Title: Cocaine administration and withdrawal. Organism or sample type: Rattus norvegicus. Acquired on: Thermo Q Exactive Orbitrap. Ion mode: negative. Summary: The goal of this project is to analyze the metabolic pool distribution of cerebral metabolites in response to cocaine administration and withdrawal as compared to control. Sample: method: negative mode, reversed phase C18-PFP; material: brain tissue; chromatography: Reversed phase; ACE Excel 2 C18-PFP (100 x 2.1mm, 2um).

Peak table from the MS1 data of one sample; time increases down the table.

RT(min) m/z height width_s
2.39 330.2 7.9e3 2
2.39 204.1 7.8e3 2
2.39 411.2 7.1e3 3
2.40 326.1 1.6e4 4
2.40 325.1 1.1e4 3
2.40 707.2 7.5e3 4
2.40 267.1 3.8e4 2
2.40 444.1 1.5e4 2
2.40 572.1 1.1e4 3
2.40 383.2 9.9e3 2
2.41 852.2 2.5e4 2
2.41 458.2 1.5e4 2
2.41 354.2 1.3e4 2
2.41 648.1 1.3e4 2
2.41 445.2 1.2e4 2
2.41 353.1 9.0e3 3
2.42 368.1 6.9e3 1
2.43 284.2 7.0e3 3
2.43 463.3 5.7e3 2
2.44 370.2 1.1e4 2
2.44 322.1 2.3e4 2
2.44 373.1 1.4e4 2
2.44 471.1 1.2e4 2
2.44 314.2 7.5e3 2
2.44 431.2 6.0e3 2
2.45 580.2 1.9e4 2
2.45 327.1 6.9e3 2
2.45 288.1 6.6e3 3
2.45 506.2 5.6e3 4
2.45 602.2 5.4e3 2
2.46 231.1 3.4e4 2
2.46 224.1 2.2e4 2
2.46 261.2 1.2e4 3
2.46 192.1 8.5e3 2
2.46 165.0 8.2e3 4
2.47 275.1 1.5e4 2
2.47 950.6 5.7e3 3
2.47 468.1 5.7e3 3
2.47 457.2 1.1e4 2
2.47 578.2 6.0e3 2
2.48 446.2 3.6e4 2
2.48 227.2 1.6e4 2
2.48 576.2 1.2e4 2
2.49 297.1 8.4e3 2
2.49 417.3 8.3e3 3
2.50 273.0 1.7e4 2
2.50 410.1 1.5e4 2
2.50 625.2 5.4e3 2
2.51 690.1 1.3e4 3
2.51 932.2 6.9e3 3
2.51 402.2 7.6e3 3
2.52 351.1 2.7e4 2
2.52 450.3 8.8e3 2
2.53 245.1 1.2e4 2
2.53 502.3 8.8e3 2
2.53 264.2 6.9e3 2
2.53 472.2 5.6e3 2
2.55 221.0 3.9e4 2
2.55 126.2 1.6e4 2
2.55 549.2 6.3e3 2
2.56 543.2 1.8e4 2
2.56 462.2 7.4e3 2
2.57 214.1 9.9e3 2
2.57 144.1 7.7e3 2
2.57 388.3 5.8e3 3
2.58 389.2 3.3e4 2
2.58 576.2 1.4e4 4
2.58 427.3 8.0e3 2
2.58 743.5 7.3e3 2
2.58 331.2 7.1e3 2
2.59 486.1 1.7e4 2
2.59 265.2 1.0e4 2
2.59 259.2 7.9e3 2
2.60 478.2 1.8e4 4
2.60 413.5 1.5e4 2
2.60 657.3 1.2e4 2
2.60 215.2 1.1e4 3
2.60 302.2 6.7e3 2
2.61 453.4 9.9e3 2
2.62 436.2 1.8e4 3
2.62 829.1 1.3e4 3
2.62 851.2 8.7e3 3
2.62 901.1 6.0e3 3
2.62 206.6 6.0e3 4
2.62 512.0 5.5e3 4
2.62 271.2 2.9e4 2
2.62 353.2 1.6e4 2
2.63 826.1 1.1e4 3
2.64 795.9 3.8e4 2
2.64 803.3 3.1e4 2
2.64 487.0 9.3e3 2
2.64 823.1 7.6e3 3
2.65 411.2 2.5e4 2
2.65 795.3 1.1e4 2
2.65 288.2 9.9e3 2
2.65 817.1 6.6e3 2
2.66 123.1 6.6e3 2
2.67 576.1 1.2e4 2
2.67 381.2 1.0e4 3
2.67 501.2 6.4e3 3
2.68 342.3 6.7e3 3
2.68 387.1 2.0e4 2
2.68 241.1 6.2e3 3
2.69 444.1 6.1e3 5
2.70 486.3 7.6e3 4
2.70 485.4 5.4e3 4
2.71 271.2 2.4e4 2
2.71 870.6 9.5e3 4
2.71 568.1 8.2e3 3
2.71 966.1 5.9e3 3
2.71 504.1 5.6e3 6
2.71 505.2 5.5e3 4
2.72 373.2 1.4e4 2
2.72 381.3 9.5e3 2
2.72 916.3 6.2e3 3
2.72 571.4 1.8e4 2
2.72 468.2 1.4e4 2
2.72 471.3 1.3e4 2
2.73 860.5 2.1e4 4
2.73 883.4 8.2e3 3
2.73 522.2 6.7e3 3
2.73 458.1 6.2e3 3
2.74 814.9 2.9e4 1
2.74 206.6 2.3e4 2
2.74 338.2 1.2e4 11
2.74 860.8 1.1e4 3
2.74 873.0 9.8e3 4
2.75 436.1 3.9e4 4
2.75 355.2 2.5e4 2
2.75 309.2 1.3e4 2
2.75 873.2 9.5e3 4
2.75 304.1 8.3e3 2
2.75 948.9 5.8e3 2
2.75 477.0 5.6e3 2
2.75 601.8 2.3e4 2
2.75 511.9 9.0e3 3
2.75 624.1 7.0e3 2
2.75 896.2 7.0e3 4
2.75 345.2 6.4e3 2
2.76 242.2 1.6e4 2
2.76 467.2 7.0e3 3
2.77 380.2 2.9e4 2
2.77 378.2 2.2e4 3
2.77 837.1 1.0e4 6
2.78 230.2 1.3e4 2
2.78 359.2 8.0e3 2
2.78 827.1 6.8e3 4
2.78 372.2 6.6e3 2
2.78 723.3 7.8e3 3
2.79 556.1 5.6e3 3
2.80 911.4 1.3e4 2
2.80 370.2 1.3e4 1
2.80 388.1 1.0e4 2
2.81 305.2 1.1e4 2
2.82 410.3 1.2e4 2
2.82 972.5 5.8e3 3
2.82 265.1 3.1e4 2
2.83 379.2 2.3e4 2
2.83 263.1 2.2e4 2
2.83 264.3 7.1e3 3
2.84 229.1 1.1e4 2
2.85 642.2 1.6e4 2
2.85 397.1 1.1e4 2
2.85 522.1 1.0e4 5
2.85 865.2 6.1e3 5
2.85 430.2 5.5e3 2
2.86 515.3 1.1e4 2
2.86 359.2 1.1e4 4
2.87 206.0 2.5e4 2
2.87 340.3 5.5e3 3
2.88 350.1 2.0e4 2
2.88 699.1 1.8e4 2
2.88 465.2 7.8e3 2
2.88 388.2 6.7e3 3
2.89 267.2 6.6e3 2
2.89 336.1 2.8e4 2
2.89 318.2 7.9e3 3
2.89 282.0 6.7e3 4
2.89 858.2 6.5e3 3
2.89 354.2 5.9e3 5
2.89 387.2 5.9e3 4
2.89 869.1 5.8e3 3
2.90 330.2 3.1e4 2
2.90 692.1 1.9e4 2
2.90 328.3 1.5e4 2
2.90 332.2 1.1e4 2
2.90 519.1 8.2e3 2
2.90 329.3 7.8e3 3
2.90 875.1 7.5e3 2
2.90 891.4 7.4e3 2
2.90 752.3 7.3e3 3
2.90 569.1 6.9e3 2
2.90 240.2 6.2e3 4
2.90 863.0 6.0e3 4
2.90 279.1 5.6e3 3
2.91 622.2 3.0e4 2
2.91 642.1 2.5e4 2
2.91 841.0 2.3e4 3
2.91 840.2 2.2e4 2
2.91 660.0 1.9e4 2
2.91 509.4 1.6e4 2
2.91 319.1 1.5e4 2
2.91 839.0 1.3e4 2
2.91 750.9 1.0e4 3
2.91 518.1 9.0e3 3
2.91 541.3 8.8e3 4
2.91 892.7 8.6e3 2
2.91 736.4 8.4e3 2
2.91 626.3 8.3e3 3
2.91 999.3 7.9e3 3
2.91 591.2 7.5e3 4
2.91 931.3 7.3e3 2
2.91 355.3 7.2e3 2
2.91 855.0 6.8e3 2
2.91 667.1 6.2e3 2
2.91 883.1 6.1e3 2
2.91 386.3 5.6e3 3
2.91 707.9 5.4e3 3
2.91 302.2 3.1e4 2
2.91 181.1 2.7e4 2
2.91 842.0 2.0e4 2
2.91 456.2 1.9e4 3
2.91 843.0 1.8e4 2
2.91 641.0 1.8e4 3
2.91 637.1 1.7e4 2
2.91 424.2 1.6e4 2
2.91 438.2 1.5e4 2
2.91 540.2 1.4e4 2
2.91 258.2 1.2e4 2
2.91 183.1 1.1e4 3
2.91 658.1 1.1e4 2
2.91 827.0 1.0e4 2
2.91 856.9 1.0e4 4
2.91 804.3 1.0e4 3
2.91 657.0 1.0e4 3
2.91 510.3 1.0e4 2
2.91 457.3 9.7e3 2
2.91 517.5 9.6e3 2
2.91 849.8 9.2e3 4
2.91 985.2 9.2e3 2
2.91 636.2 9.0e3 2
2.91 915.2 9.0e3 3
2.91 662.1 8.9e3 2
2.91 929.0 8.7e3 3
2.91 956.0 8.7e3 2
2.91 848.9 7.2e3 5
2.91 588.0 7.0e3 3
2.91 714.2 6.9e3 2
2.91 786.5 6.9e3 3
2.91 664.1 6.9e3 2
2.91 403.0 6.8e3 2
2.91 557.2 6.7e3 4
2.91 963.5 6.6e3 4
2.91 634.5 6.6e3 4
2.91 763.1 6.4e3 2
2.91 574.3 6.2e3 2
2.91 914.1 6.2e3 2
2.91 186.2 6.2e3 2
2.91 860.8 6.2e3 6
2.91 453.0 6.1e3 2
2.91 542.1 6.1e3 2
2.91 921.1 6.0e3 6
2.91 945.8 5.8e3 3
2.91 435.2 5.4e3 2
2.92 748.8 2.2e4 4
2.92 959.0 1.6e4 2
2.92 640.2 1.5e4 3
2.92 906.1 1.0e4 2
2.92 845.0 1.0e4 4
2.92 586.3 1.0e4 4
2.92 437.1 9.5e3 2
2.92 439.2 9.3e3 5
2.92 573.1 9.0e3 2
2.92 996.5 8.1e3 2
2.92 981.9 8.1e3 3
2.92 802.7 7.8e3 3
2.92 953.6 7.3e3 3
2.92 286.2 7.0e3 3
2.92 879.0 6.9e3 5
2.92 933.5 6.8e3 5
2.92 575.3 6.8e3 4
2.92 283.2 6.7e3 3
2.92 213.2 6.4e3 5
2.92 681.2 6.4e3 2
2.92 730.0 6.4e3 3
2.92 587.1 6.3e3 6
2.92 234.2 6.1e3 3
2.92 870.3 5.8e3 2
2.92 594.3 5.8e3 5
2.92 635.2 5.8e3 4
2.92 813.3 5.6e3 4
2.92 848.2 5.5e3 3
2.93 446.0 3.0e4 2
2.93 581.1 2.1e4 2
2.93 783.9 1.8e4 3
2.93 583.1 1.8e4 3
2.93 560.3 1.7e4 2
2.93 343.3 1.5e4 2
2.93 782.0 1.3e4 2
2.93 443.4 1.1e4 3
2.93 592.0 1.1e4 2
2.93 770.3 8.1e3 8
2.93 866.1 7.8e3 5
2.93 847.7 7.4e3 4
2.93 466.2 6.9e3 2
2.93 940.9 6.0e3 5
2.93 908.4 6.0e3 5
2.93 965.9 5.4e3 6
2.93 378.1 5.4e3 4
2.93 900.0 3.6e4 1
2.93 783.2 2.8e4 2
2.93 733.9 2.2e4 2
2.93 909.1 2.0e4 2
2.93 490.4 7.9e3 3
2.93 272.1 7.6e3 3
2.93 346.2 6.9e3 3
2.93 758.3 6.2e3 5
2.93 831.9 5.8e3 3
2.93 920.1 5.5e3 6
2.94 731.9 4.0e4 2
2.94 720.3 3.6e4 4
2.94 270.1 2.6e4 3
2.94 585.2 1.5e4 3
2.94 731.3 1.4e4 4
2.94 988.9 1.1e4 2
2.94 754.2 9.4e3 3
2.94 756.2 7.5e3 3
2.94 922.2 7.4e3 3
2.94 628.2 7.1e3 4
2.94 604.0 6.9e3 5
2.94 944.1 5.5e3 4
2.95 605.4 3.0e4 4
2.95 834.3 8.6e3 3
2.95 757.1 6.0e3 5
2.96 747.2 1.7e4 3
2.96 718.9 1.0e4 2
2.96 193.1 7.5e3 2
2.96 964.0 6.1e3 4
2.96 458.1 8.7e3 4
2.96 788.1 8.2e3 3
2.96 776.9 6.9e3 4
2.96 690.3 6.3e3 3
2.96 790.0 5.7e3 6
2.96 149.1 5.6e3 5
2.97 381.9 2.3e4 3
2.97 764.9 1.2e4 3
2.97 602.0 1.1e4 2
2.97 781.5 1.0e4 7
2.97 384.0 1.0e4 5
2.97 465.9 6.0e3 2
2.97 775.0 5.4e3 2
2.98 241.1 1.6e4 4
2.98 767.0 1.0e4 3
2.98 559.4 9.2e3 2
2.98 302.2 7.1e3 3
2.99 642.4 8.7e3 2
2.99 505.3 6.3e3 2
3.00 738.0 3.3e4 2
3.00 504.3 1.1e4 2
3.00 735.2 1.0e4 3
3.00 758.0 9.7e3 3
3.00 796.2 8.0e3 2
3.00 816.0 7.6e3 1
3.00 760.2 7.5e3 2
3.00 832.4 5.6e3 2
3.00 574.2 5.5e3 3
3.01 287.1 2.5e4 2
3.01 775.3 1.6e4 2
3.01 271.2 1.5e4 2
3.01 759.3 8.0e3 4
3.01 421.1 6.5e3 2
3.01 242.2 6.3e3 2
3.01 411.2 6.3e3 2
3.01 574.0 6.2e3 3
3.02 377.2 2.3e4 2
3.02 904.9 2.1e4 1
3.02 750.3 1.8e4 3
3.02 397.1 1.5e4 4
3.02 522.3 7.1e3 5
3.03 846.9 2.9e4 2
3.03 904.0 2.0e4 2
3.03 374.3 1.9e4 2
3.03 795.1 9.8e3 4
3.03 338.3 9.6e3 3
3.03 413.2 7.2e3 5
3.03 682.2 6.6e3 4
3.03 772.3 5.5e3 4
3.03 797.1 5.4e3 5
3.03 465.2 1.2e4 2
3.03 227.1 8.2e3 3
3.04 253.1 1.8e4 2
3.04 488.3 7.6e3 2
3.06 309.1 7.3e3 2
3.06 373.1 1.5e4 3
3.06 507.4 8.7e3 3
3.07 283.2 2.1e4 2
3.07 493.2 7.5e3 2
3.08 553.2 1.8e4 3
3.08 736.9 1.4e4 3
3.08 575.2 1.1e4 2
